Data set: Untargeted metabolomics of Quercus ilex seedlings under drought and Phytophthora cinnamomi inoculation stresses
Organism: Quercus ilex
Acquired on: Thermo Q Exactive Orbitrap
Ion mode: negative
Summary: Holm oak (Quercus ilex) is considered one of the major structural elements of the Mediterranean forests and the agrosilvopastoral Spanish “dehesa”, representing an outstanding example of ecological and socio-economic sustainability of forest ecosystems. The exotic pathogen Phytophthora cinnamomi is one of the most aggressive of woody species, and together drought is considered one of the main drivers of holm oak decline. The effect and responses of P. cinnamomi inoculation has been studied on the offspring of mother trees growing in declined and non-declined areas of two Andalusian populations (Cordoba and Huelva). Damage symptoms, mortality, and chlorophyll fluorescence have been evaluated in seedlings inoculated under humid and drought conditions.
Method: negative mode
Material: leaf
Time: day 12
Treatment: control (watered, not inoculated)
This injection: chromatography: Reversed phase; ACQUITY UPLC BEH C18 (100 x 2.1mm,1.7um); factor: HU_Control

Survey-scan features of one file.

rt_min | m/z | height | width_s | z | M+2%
10.24 | 645.257 | 1.3e6 | 2 | 1 | -
10.24 | 611.283 | 1.2e6 | 2 | 1 | -
10.24 | 517.353 | 1.2e6 | 2 | 1 | -
10.24 | 539.335 | 1.2e6 | 2 | 1 | -
10.24 | 549.283 | 9.5e5 | 2 | 1 | 28
10.24 | 791.368 | 8.3e5 | 2 | 1 | -
10.26 | 131.944 | 2.1e6 | 204 | - | -
10.26 | 112.982 | 3.3e6 | 3 | - | -
10.27 | 299.259 | 3.6e6 | 3 | 1 | -
10.27 | 485.275 | 1.6e6 | 4 | 1 | -
10.28 | 110.976 | 6.8e6 | 3 | - | -
10.28 | 377.161 | 1.3e6 | 3 | 1 | -
10.28 | 113.556 | 1.2e6 | 5 | - | -
10.28 | 529.146 | 1.2e6 | 11 | - | -
10.28 | 112.419 | 1.0e6 | 1 | - | -
10.28 | 248.080 | 3.1e6 | 35 | 2 | -
10.28 | 394.174 | 1.5e6 | 13 | - | -
10.28 | 99.926 | 1.3e6 | 8 | - | -
10.28 | 899.464 | 8.1e5 | 4 | 1 | 16
10.30 | 478.390 | 1.9e6 | 2 | 1 | -
10.30 | 112.982 | 3.3e6 | 1 | - | -
10.32 | 564.330 | 2.2e6 | 3 | 1 | -
10.33 | 723.380 | 2.0e6 | 2 | 1 | 11
10.33 | 78.959 | 1.8e6 | 2 | - | -
10.33 | 98.939 | 1.2e6 | 11 | - | -
10.33 | 112.419 | 1.1e6 | 3 | - | -
10.34 | 476.278 | 2.0e6 | 2 | 1 | -
10.34 | 577.268 | 1.8e6 | 2 | 1 | -
10.34 | 379.155 | 1.6e6 | 5 | 1 | -
10.35 | 393.171 | 6.9e6 | 13 | - | -
10.35 | 115.920 | 5.9e6 | 195 | - | -
10.35 | 461.159 | 2.6e6 | 11 | 1 | -
10.35 | 116.921 | 7.9e5 | 171 | - | -
10.35 | 112.982 | 4.2e6 | 4 | - | -
10.35 | 279.163 | 1.6e6 | 3 | 1 | -
10.35 | 102.957 | 1.3e6 | 3 | - | -
10.36 | 587.356 | 1.1e6 | 3 | 1 | -
10.36 | 519.368 | 1.1e6 | 3 | 1 | -
10.37 | 78.959 | 1.9e6 | 2 | - | -
10.37 | 99.926 | 1.1e6 | 6 | - | -
10.37 | 110.976 | 6.3e6 | 2 | - | -
10.37 | 102.957 | 1.3e6 | 3 | - | -
10.38 | 593.273 | 1.4e6 | 3 | 1 | -
10.38 | 113.555 | 8.2e5 | 2 | - | -
10.39 | 561.327 | 5.6e6 | 2 | 1 | 7
10.39 | 78.959 | 2.0e6 | 4 | - | -
10.39 | 629.315 | 1.2e6 | 2 | 1 | -
10.39 | 112.419 | 7.9e5 | 3 | - | -
10.40 | 110.976 | 6.4e6 | 3 | - | -
10.40 | 883.469 | 1.1e6 | 3 | 1 | 19
10.41 | 767.368 | 8.3e5 | 2 | 1 | -
10.41 | 699.380 | 3.2e6 | 2 | 1 | 8
10.42 | 112.982 | 3.6e6 | 3 | - | -
10.42 | 564.330 | 2.6e6 | 2 | 1 | 6
10.42 | 421.187 | 9.2e5 | 3 | 1 | -
10.43 | 476.278 | 1.9e6 | 2 | 1 | -
10.43 | 112.982 | 3.9e6 | 8 | - | -
10.43 | 102.957 | 1.3e6 | 2 | - | -
10.44 | 113.557 | 7.6e5 | 3 | - | -
10.45 | 113.024 | 7.9e5 | 3 | - | -
10.46 | 144.923 | 4.0e6 | 7 | - | -
10.46 | 102.957 | 1.3e6 | 2 | - | -
10.46 | 629.315 | 9.2e5 | 2 | 1 | -
10.47 | 561.327 | 4.2e6 | 2 | 1 | 6
10.47 | 78.959 | 2.0e6 | 2 | - | -
10.49 | 505.301 | 1.1e6 | 2 | 1 | -
10.49 | 725.396 | 8.0e5 | 2 | 1 | -
10.50 | 699.380 | 4.1e6 | 2 | 1 | 8
10.50 | 767.368 | 1.1e6 | 2 | 1 | -
10.50 | 421.226 | 2.7e6 | 2 | 1 | -
10.51 | 339.199 | 5.2e6 | 16 | 1 | 5
10.51 | 397.226 | 4.8e6 | 3 | 1 | 4
10.52 | 101.934 | 3.8e6 | 25 | - | -
10.52 | 78.959 | 2.0e6 | 3 | - | -
10.53 | 102.957 | 1.3e6 | 3 | - | -
10.53 | 112.419 | 1.1e6 | 4 | - | -
10.53 | 113.556 | 1.1e6 | 6 | - | -
10.53 | 113.024 | 7.7e5 | 5 | - | -
10.54 | 112.982 | 3.9e6 | 5 | - | -
10.54 | 379.234 | 9.3e5 | 2 | 1 | -
10.54 | 113.555 | 9.7e5 | 3 | - | -
10.55 | 112.982 | 4.0e6 | 5 | - | -
10.55 | 851.516 | 1.8e6 | 2 | 1 | 14
10.56 | 110.976 | 6.3e6 | 2 | - | -
10.56 | 441.252 | 2.3e6 | 3 | 1 | -
10.56 | 537.328 | 1.1e6 | 2 | 1 | -
10.57 | 634.333 | 1.0e6 | 2 | 1 | -
10.57 | 566.346 | 6.0e6 | 2 | 1 | 7
10.59 | 608.318 | 1.7e6 | 2 | 1 | -
10.59 | 478.294 | 1.1e6 | 2 | 1 | -
10.59 | 540.330 | 7.5e6 | 2 | 1 | 5
10.59 | 519.369 | 7.6e5 | 2 | 1 | -
10.60 | 452.278 | 2.0e6 | 2 | 1 | -
10.61 | 485.279 | 1.2e6 | 3 | 1 | -
10.61 | 523.340 | 4.5e6 | 2 | 1 | 7
10.61 | 112.982 | 3.4e6 | 5 | - | -
10.61 | 501.358 | 3.2e6 | 2 | 1 | -
10.62 | 112.982 | 3.8e6 | 4 | - | -
10.62 | 591.327 | 2.1e6 | 2 | 1 | -
10.62 | 110.976 | 6.1e6 | 6 | - | -
10.62 | 112.419 | 9.4e5 | 7 | - | -
10.63 | 563.343 | 2.1e6 | 2 | 1 | 8
10.63 | 113.556 | 8.7e5 | 4 | - | -
10.63 | 102.957 | 1.4e6 | 3 | - | -
10.64 | 537.327 | 1.6e6 | 2 | 1 | -
10.64 | 98.939 | 1.2e6 | 109 | - | -
10.66 | 566.346 | 4.1e6 | 2 | 1 | 6
10.66 | 634.333 | 8.1e5 | 2 | 1 | -
10.67 | 128.950 | 1.0e6 | 181 | - | -
10.67 | 271.228 | 1.3e6 | 2 | 1 | -
10.69 | 78.959 | 2.1e6 | 9 | - | -
10.69 | 113.556 | 9.1e5 | 7 | - | -
10.69 | 461.159 | 9.8e5 | 6 | 1 | -
10.70 | 112.419 | 8.5e5 | 7 | - | -
10.70 | 591.327 | 7.9e5 | 4 | 1 | -
10.71 | 563.343 | 1.1e6 | 2 | 1 | -
10.71 | 523.340 | 1.1e6 | 3 | 1 | -
10.71 | 102.957 | 1.4e6 | 4 | - | -
10.72 | 110.976 | 5.8e6 | 3 | - | -
10.74 | 481.257 | 7.9e6 | 3 | 1 | 4
10.74 | 361.166 | 1.4e6 | 3 | 1 | -
10.74 | 549.244 | 1.1e6 | 3 | 1 | -
10.75 | 112.420 | 8.2e5 | 3 | - | -
10.76 | 112.421 | 9.0e5 | 2 | - | -
10.79 | 112.981 | 3.7e6 | 10 | - | -
10.79 | 110.976 | 6.5e6 | 3 | - | -
10.80 | 112.982 | 4.1e6 | 12 | - | -
10.80 | 112.419 | 1.0e6 | 3 | - | -
10.81 | 507.272 | 9.6e5 | 3 | 1 | -
10.83 | 102.957 | 1.4e6 | 9 | - | -
10.83 | 144.923 | 4.4e6 | 22 | - | -
10.85 | 110.976 | 5.6e6 | 3 | - | -
10.85 | 112.982 | 3.1e6 | 2 | - | -
10.85 | 113.555 | 1.1e6 | 3 | - | -
10.86 | 266.919 | 1.2e6 | 33 | 1 | -
10.88 | 112.982 | 3.7e6 | 3 | - | -
10.89 | 353.215 | 2.0e6 | 12 | 1 | -
10.89 | 112.419 | 1.1e6 | 6 | - | -
10.89 | 113.556 | 9.4e5 | 3 | - | -
10.89 | 481.257 | 5.6e6 | 3 | 1 | 4
10.89 | 555.284 | 2.5e6 | 3 | 1 | -
10.89 | 78.959 | 2.0e6 | 4 | - | -
10.89 | 549.244 | 8.7e5 | 3 | 1 | -
10.90 | 455.250 | 1.0e6 | 3 | 1 | -
10.92 | 110.976 | 5.2e6 | 3 | - | -
10.92 | 113.556 | 8.2e5 | 6 | - | -
10.95 | 101.934 | 3.8e6 | 6 | - | -
10.95 | 99.926 | 1.2e6 | 41 | 1 | -
10.96 | 110.976 | 5.3e6 | 3 | - | -
10.96 | 483.272 | 2.9e6 | 3 | 1 | -
10.98 | 144.923 | 4.7e6 | 11 | - | -
11.01 | 110.976 | 5.3e6 | 1 | - | -
11.01 | 102.957 | 1.4e6 | 9 | - | -
11.01 | 112.982 | 3.6e6 | 13 | - | -
11.02 | 112.981 | 3.2e6 | 11 | - | -
11.02 | 78.959 | 2.2e6 | 7 | - | -
11.02 | 755.524 | 1.3e6 | 2 | 1 | 19
11.02 | 112.419 | 8.6e5 | 3 | - | -
11.02 | 669.578 | 2.6e6 | 2 | 1 | 12
11.02 | 737.565 | 2.6e6 | 2 | 1 | 13
11.03 | 328.903 | 8.3e5 | 40 | - | -
11.03 | 555.284 | 3.4e6 | 3 | 1 | -
11.07 | 377.272 | 4.9e6 | 5 | 1 | 5
11.08 | 112.419 | 7.7e5 | 2 | - | -
11.08 | 337.205 | 3.9e6 | 3 | 1 | -
11.08 | 112.982 | 3.3e6 | 7 | - | -
11.08 | 571.288 | 1.7e6 | 3 | 1 | 6
11.08 | 407.187 | 8.5e5 | 5 | 1 | -
11.09 | 78.959 | 2.2e6 | 3 | - | -
11.09 | 459.326 | 1.3e6 | 2 | 1 | -
11.09 | 113.555 | 9.5e5 | 3 | - | -
11.09 | 112.420 | 9.4e5 | 4 | - | -
11.10 | 478.294 | 8.6e5 | 3 | 1 | -
11.11 | 99.926 | 1.1e6 | 86 | - | -
11.12 | 144.923 | 4.3e6 | 60 | - | -
11.14 | 367.231 | 7.8e5 | 16 | - | -
11.15 | 483.272 | 1.7e6 | 3 | 1 | -
11.16 | 113.556 | 8.7e5 | 3 | - | -
11.16 | 102.957 | 1.2e6 | 10 | - | -
11.18 | 110.976 | 4.7e6 | 3 | - | -
11.18 | 78.959 | 2.3e6 | 3 | - | -
11.19 | 112.982 | 2.9e6 | 3 | - | -
11.19 | 112.420 | 8.7e5 | 10 | - | -
11.19 | 113.555 | 8.2e5 | 3 | - | -
11.19 | 110.976 | 4.3e6 | 6 | - | -
11.24 | 391.288 | 1.9e6 | 17 | 1 | -
11.26 | 113.989 | 7.4e6 | 3 | - | -
11.26 | 112.982 | 2.8e6 | 3 | - | -
11.27 | 78.959 | 2.4e6 | 4 | - | -
11.28 | 102.957 | 1.0e6 | 3 | - | -
11.29 | 381.231 | 1.9e6 | 4 | - | -
11.31 | 116.928 | 4.8e6 | 2 | - | -
11.31 | 110.976 | 4.2e6 | 3 | - | -
11.31 | 577.275 | 1.3e6 | 3 | 1 | -
11.32 | 78.959 | 2.4e6 | 3 | - | -
11.32 | 112.419 | 9.7e5 | 2 | - | -
11.33 | 113.989 | 7.6e6 | 3 | - | -
11.33 | 113.556 | 9.7e5 | 5 | - | -
11.35 | 112.981 | 2.8e6 | 10 | - | -
11.36 | 113.989 | 7.4e6 | 6 | - | -
11.37 | 110.976 | 4.2e6 | 3 | - | -
11.38 | 78.959 | 2.4e6 | 5 | - | -
11.40 | 110.976 | 4.3e6 | 3 | - | -
11.40 | 505.332 | 1.3e6 | 3 | 1 | -
11.40 | 573.319 | 1.2e6 | 2 | 1 | -
11.40 | 425.258 | 8.5e5 | 4 | 1 | -
11.41 | 112.982 | 2.6e6 | 4 | - | -
11.42 | 78.959 | 2.3e6 | 2 | - | -
11.44 | 110.976 | 4.3e6 | 2 | - | -
11.44 | 112.982 | 3.0e6 | 13 | - | -
11.45 | 78.959 | 2.7e6 | 2 | - | -
11.46 | 113.556 | 7.9e5 | 7 | - | -
11.47 | 113.989 | 7.3e6 | 3 | - | -
11.47 | 110.976 | 4.3e6 | 2 | - | -
11.48 | 724.872 | 1.0e6 | 135 | - | -
11.48 | 78.959 | 2.5e6 | 2 | - | -
11.48 | 113.556 | 8.0e5 | 2 | - | -
11.49 | 656.885 | 1.8e6 | 142 | - | -
11.49 | 718.855 | 1.3e6 | 136 | - | -
11.49 | 459.326 | 7.7e5 | 3 | 1 | -
11.51 | 786.843 | 8.6e5 | 127 | - | -
11.53 | 113.989 | 7.6e6 | 7 | - | -
11.53 | 110.976 | 4.3e6 | 7 | - | -
11.54 | 112.981 | 2.7e6 | 11 | - | -
11.57 | 78.959 | 2.8e6 | 6 | - | -
11.60 | 449.312 | 1.0e6 | 4 | 1 | -
11.63 | 110.976 | 4.3e6 | 3 | - | -
11.66 | 78.959 | 3.0e6 | 6 | - | -
11.66 | 473.282 | 1.0e6 | 5 | 1 | -
11.66 | 112.982 | 2.4e6 | 6 | - | -
11.66 | 317.951 | 1.2e6 | 151 | - | -
11.67 | 112.982 | 2.6e6 | 4 | - | -
11.68 | 116.929 | 2.8e6 | 3 | - | -
11.71 | 112.982 | 2.7e6 | 8 | - | -
11.73 | 113.989 | 7.4e6 | 8 | - | -
11.73 | 110.976 | 4.5e6 | 3 | - | -
11.73 | 588.897 | 3.3e6 | 142 | - | -
11.73 | 362.941 | 1.9e6 | 150 | - | -
11.75 | 520.909 | 4.5e6 | 144 | - | -
11.77 | 321.210 | 1.6e6 | 5 | 1 | -
11.80 | 113.989 | 7.7e6 | 9 | - | -
11.80 | 78.959 | 3.1e6 | 10 | - | -
11.82 | 430.928 | 8.0e5 | 145 | - | -
11.83 | 112.982 | 2.6e6 | 9 | - | -
11.86 | 721.571 | 1.0e6 | 2 | 1 | -
11.86 | 653.583 | 9.8e5 | 3 | 1 | -
11.88 | 582.880 | 2.9e6 | 140 | - | -
11.89 | 110.976 | 4.7e6 | 14 | - | -
11.89 | 78.959 | 3.2e6 | 2 | - | -
11.89 | 112.982 | 2.7e6 | 6 | - | -
11.91 | 112.982 | 2.5e6 | 3 | - | -
11.91 | 78.959 | 3.1e6 | 7 | - | -
11.92 | 113.989 | 7.7e6 | 2 | - | -
11.94 | 112.982 | 2.5e6 | 3 | - | -
11.94 | 385.938 | 9.2e5 | 145 | - | -
11.94 | 112.982 | 2.5e6 | 2 | - | -
11.95 | 559.346 | 9.8e5 | 5 | 1 | -
11.96 | 113.556 | 7.8e5 | 8 | - | -
11.96 | 112.419 | 7.8e5 | 5 | - | -
11.96 | 452.922 | 6.8e6 | 147 | - | -
11.96 | 491.359 | 2.9e6 | 5 | 1 | -
11.97 | 110.976 | 4.9e6 | 6 | - | -
11.97 | 514.893 | 4.1e6 | 141 | - | -
11.98 | 113.989 | 7.6e6 | 3 | - | -
11.98 | 112.982 | 2.5e6 | 6 | - | -
12.01 | 181.976 | 9.5e5 | 141 | - | -
12.02 | 112.981 | 2.7e6 | 6 | - | -
12.03 | 446.905 | 5.1e6 | 151 | - | -
12.05 | 650.867 | 1.9e6 | 141 | - | -
12.11 | 112.418 | 8.0e5 | 2 | - | -
12.11 | 113.557 | 8.0e5 | 2 | - | -
12.13 | 519.405 | 2.3e6 | 3 | 1 | 8
12.13 | 473.399 | 1.3e6 | 3 | 1 | -
12.13 | 587.393 | 8.2e5 | 3 | 1 | -
12.15 | 112.981 | 3.1e6 | 8 | - | -
12.15 | 112.982 | 2.9e6 | 6 | - | -
12.16 | 78.959 | 3.4e6 | 7 | - | -
12.18 | 110.976 | 5.2e6 | 6 | - | -
12.20 | 112.982 | 3.0e6 | 5 | - | -
12.24 | 78.959 | 3.7e6 | 6 | - | -
12.25 | 112.982 | 2.9e6 | 5 | - | -
12.26 | 746.803 | 9.1e5 | 102 | 1 | -
12.28 | 110.976 | 5.6e6 | 6 | - | -
12.28 | 112.419 | 7.9e5 | 5 | - | -
12.30 | 110.976 | 5.6e6 | 1 | - | -
12.32 | 110.976 | 5.5e6 | 3 | - | -
12.32 | 112.982 | 3.0e6 | 9 | - | -
12.36 | 78.959 | 3.7e6 | 9 | - | -
12.36 | 115.920 | 3.3e6 | 20 | - | -
12.37 | 110.976 | 5.7e6 | 3 | - | -
12.37 | 526.876 | 2.3e6 | 115 | - | -
12.40 | 112.982 | 2.9e6 | 8 | - | -
12.43 | 110.976 | 5.9e6 | 5 | - | -
12.44 | 113.555 | 8.6e5 | 2 | - | -
12.44 | 112.420 | 8.4e5 | 2 | - | -
12.45 | 112.982 | 3.0e6 | 6 | - | -
12.49 | 390.901 | 5.4e6 | 118 | - | -
12.50 | 110.976 | 6.2e6 | 2 | - | -
12.51 | 112.418 | 8.4e5 | 9 | - | -
12.52 | 110.976 | 6.1e6 | 1 | - | -
12.52 | 112.982 | 3.1e6 | 6 | - | -
12.53 | 78.959 | 4.0e6 | 11 | - | -
12.53 | 112.419 | 7.5e5 | 5 | - | -
12.56 | 110.976 | 6.3e6 | 2 | - | -
12.58 | 588.847 | 1.2e6 | 104 | - | -
12.59 | 110.976 | 6.6e6 | 3 | - | -
12.59 | 294.953 | 1.8e6 | 150 | - | -
12.59 | 112.981 | 3.3e6 | 6 | - | -
12.61 | 616.845 | 9.4e5 | 105 | - | -
12.62 | 78.959 | 4.0e6 | 2 | - | -
12.62 | 678.815 | 1.0e6 | 99 | - | -
12.65 | 110.976 | 6.8e6 | 3 | - | -
12.66 | 78.959 | 4.3e6 | 3 | - | -
12.66 | 99.006 | 1.3e6 | 144 | - | -
12.66 | 186.939 | 9.9e5 | 98 | - | -
12.66 | 113.556 | 8.9e5 | 1 | - | -
12.66 | 112.419 | 8.9e5 | 1 | - | -
12.67 | 112.982 | 3.4e6 | 11 | - | -
12.67 | 112.982 | 3.1e6 | 4 | - | -
12.68 | 115.920 | 3.1e6 | 2 | - | -
12.68 | 610.827 | 8.3e5 | 87 | - | -
12.70 | 458.888 | 3.6e6 | 111 | 1 | -
12.70 | 78.959 | 4.2e6 | 3 | - | -
12.71 | 594.864 | 1.2e6 | 105 | - | -
12.71 | 464.854 | 1.1e6 | 72 | - | -
12.72 | 112.982 | 3.2e6 | 1 | - | -
12.72 | 115.920 | 2.9e6 | 9 | - | -
12.73 | 300.932 | 3.2e6 | 120 | - | -
12.75 | 110.976 | 7.0e6 | 4 | - | -
12.77 | 226.966 | 3.5e6 | 120 | - | -
12.81 | 110.976 | 7.3e6 | 6 | - | -
12.81 | 78.959 | 4.0e6 | 3 | - | -
12.82 | 442.872 | 1.2e6 | 76 | - | -
12.82 | 600.829 | 8.5e5 | 77 | - | -
12.84 | 78.959 | 4.4e6 | 6 | - | -
12.84 | 112.981 | 3.4e6 | 8 | - | -
12.85 | 112.982 | 3.9e6 | 8 | - | -
12.87 | 112.981 | 3.4e6 | 3 | - | -
12.90 | 110.976 | 7.2e6 | 2 | - | -
12.90 | 532.841 | 9.9e5 | 73 | - | -
12.90 | 78.959 | 4.1e6 | 5 | - | -
12.92 | 112.982 | 3.2e6 | 4 | - | -
12.92 | 112.982 | 3.3e6 | 5 | - | -
12.92 | 113.556 | 8.7e5 | 5 | - | -
12.92 | 112.419 | 8.3e5 | 4 | - | -
12.93 | 527.446 | 2.5e6 | 3 | 1 | 11
12.95 | 115.920 | 2.6e6 | 8 | - | -
12.97 | 352.903 | 1.8e6 | 82 | - | -
12.97 | 306.898 | 1.0e6 | 73 | - | -
12.97 | 374.885 | 1.6e6 | 77 | - | -
12.98 | 113.556 | 8.7e5 | 3 | - | -
13.00 | 204.030 | 9.9e5 | 136 | - | -
13.01 | 284.916 | 3.1e6 | 85 | - | -
13.01 | 112.982 | 3.7e6 | 8 | - | -
13.01 | 115.920 | 2.6e6 | 3 | - | -
13.03 | 520.859 | 1.9e6 | 110 | - | -
13.03 | 594.813 | 7.7e5 | 63 | - | -
13.04 | 129.976 | 1.4e6 | 90 | - | -
13.05 | 452.871 | 2.8e6 | 107 | - | -
13.06 | 78.959 | 4.7e6 | 8 | - | -
13.06 | 458.837 | 1.0e6 | 46 | - | -
13.07 | 160.976 | 2.6e6 | 142 | - | -
13.07 | 576.863 | 1.5e6 | 11 | 1 | -
13.07 | 526.824 | 8.5e5 | 59 | - | -
13.07 | 378.918 | 7.1e6 | 164 | - | -
13.07 | 390.850 | 1.2e6 | 19 | - | -
13.08 | 78.959 | 4.7e6 | 1 | - | -
13.08 | 582.830 | 8.4e5 | 12 | - | -
13.08 | 384.884 | 4.1e6 | 91 | - | -
13.08 | 644.850 | 1.1e6 | 18 | - | -
13.09 | 115.920 | 2.8e6 | 15 | - | -
13.09 | 508.876 | 1.9e6 | 10 | 1 | -
13.09 | 362.902 | 1.1e6 | 23 | - | -
13.10 | 112.982 | 3.5e6 | 7 | - | -
13.10 | 134.865 | 9.0e5 | 13 | - | -
13.10 | 368.868 | 1.1e6 | 17 | - | -
13.11 | 316.896 | 5.0e6 | 65 | - | -
13.11 | 372.901 | 2.7e6 | 11 | - | -
13.11 | 175.959 | 1.5e6 | 19 | - | -
13.11 | 446.855 | 1.6e6 | 11 | - | -
13.11 | 514.842 | 1.2e6 | 12 | - | -
13.12 | 132.868 | 1.4e6 | 13 | - | -
13.13 | 304.914 | 3.9e6 | 13 | 1 | -
13.13 | 294.915 | 2.8e6 | 17 | - | -
13.13 | 440.889 | 2.5e6 | 11 | - | -
13.13 | 378.867 | 1.7e6 | 12 | - | -
13.13 | 310.880 | 1.4e6 | 13 | - | -
13.13 | 192.929 | 9.4e5 | 172 | - | -
13.13 | 113.556 | 8.9e5 | 5 | - | -
13.13 | 112.419 | 8.9e5 | 3 | - | -
13.14 | 248.909 | 6.4e6 | 18 | - | -
13.14 | 260.916 | 1.0e6 | 97 | - | -
13.14 | 178.949 | 9.1e5 | 20 | - | -
13.15 | 404.883 | 7.8e5 | 12 | - | -
13.16 | 334.897 | 1.4e6 | 11 | - | -
13.16 | 173.926 | 9.8e5 | 12 | - | -
13.16 | 144.904 | 8.1e5 | 9 | - | -
13.16 | 78.959 | 5.2e6 | 5 | - | -
13.17 | 402.884 | 1.5e6 | 19 | 1 | -
13.17 | 190.891 | 9.7e5 | 12 | - | -
